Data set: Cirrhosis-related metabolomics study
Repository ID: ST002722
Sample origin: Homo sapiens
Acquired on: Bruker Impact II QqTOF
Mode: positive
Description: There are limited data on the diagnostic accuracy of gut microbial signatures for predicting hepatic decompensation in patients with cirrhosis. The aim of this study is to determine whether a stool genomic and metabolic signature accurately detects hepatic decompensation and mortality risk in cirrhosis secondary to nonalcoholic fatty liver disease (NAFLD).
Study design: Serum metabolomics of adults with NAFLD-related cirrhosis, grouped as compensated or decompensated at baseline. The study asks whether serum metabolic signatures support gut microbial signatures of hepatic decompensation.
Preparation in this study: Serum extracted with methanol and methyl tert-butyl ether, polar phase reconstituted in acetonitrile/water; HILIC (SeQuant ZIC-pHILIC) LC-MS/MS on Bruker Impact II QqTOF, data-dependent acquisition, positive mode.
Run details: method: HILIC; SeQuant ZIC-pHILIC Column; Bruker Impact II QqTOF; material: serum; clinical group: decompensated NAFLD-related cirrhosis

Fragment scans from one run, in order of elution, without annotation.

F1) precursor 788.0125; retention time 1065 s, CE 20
<peaks>
	187.000|16
	269.005|95
	351.010|17
	418.996|18
	433.011|74
	434.011|14
	501.001|22
	515.015|100
	597.016|27
	679.026|21
</peaks>

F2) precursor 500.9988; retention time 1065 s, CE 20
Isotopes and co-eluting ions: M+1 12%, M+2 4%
<peaks>
	104.996|55
	172.984|9
	187.001|76
	254.989|40
	269.005|100
	336.993|8
	351.008|12
	418.996|38
	433.013|21
	500.999|7
</peaks>

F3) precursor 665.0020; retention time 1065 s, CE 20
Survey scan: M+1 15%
<peaks>
	187.000|13
	254.988|26
	269.005|100
	351.007|11
	418.997|30
	433.013|36
	501.000|60
	502.006|11
	515.017|42
	665.007|21
</peaks>

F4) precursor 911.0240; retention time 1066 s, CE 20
<peaks>
	269.004|48
	433.012|82
	501.001|65
	515.015|100
	583.003|45
	597.020|52
	665.007|28
	679.020|32
	747.016|27
	911.023|65
</peaks>

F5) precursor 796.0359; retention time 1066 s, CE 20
<peaks>
	269.004|75
	418.999|15
	433.011|60
	500.998|30
	515.016|100
	516.018|17
	583.003|13
	597.021|28
	665.010|15
	679.020|19
</peaks>

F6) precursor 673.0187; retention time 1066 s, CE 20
<peaks>
	104.996|13
	187.001|20
	254.989|11
	269.004|100
	351.009|13
	418.998|13
	433.013|49
	501.002|16
	515.017|48
	597.019|8
</peaks>

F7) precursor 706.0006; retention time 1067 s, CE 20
<peaks>
	104.996|10
	187.001|22
	254.989|11
	269.005|100
	351.008|11
	418.997|13
	433.011|53
	500.999|23
	515.017|51
	597.022|12
</peaks>

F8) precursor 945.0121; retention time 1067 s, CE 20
<peaks>
	269.007|48
	433.013|56
	515.017|100
	597.024|43
	679.017|35
	843.036|28
</peaks>

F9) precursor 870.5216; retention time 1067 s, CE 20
<peaks>
	269.005|66
	418.999|19
	433.012|80
	500.998|30
	515.017|100
	597.018|45
	679.022|32
	761.031|22
	843.022|23
	843.042|30
</peaks>

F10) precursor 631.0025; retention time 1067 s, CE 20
<peaks>
	104.996|16
	187.000|29
	254.987|12
	269.005|100
	351.007|11
	418.996|19
	433.012|52
	501.000|18
	515.014|38
	597.020|11
</peaks>

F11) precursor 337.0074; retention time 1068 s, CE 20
<peaks>
	90.980|14
	104.996|100
	106.000|3
	172.985|11
	187.000|29
	254.990|14
	269.004|10
</peaks>

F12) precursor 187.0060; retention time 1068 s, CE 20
<peaks>
	104.996|100
	106.000|2
</peaks>
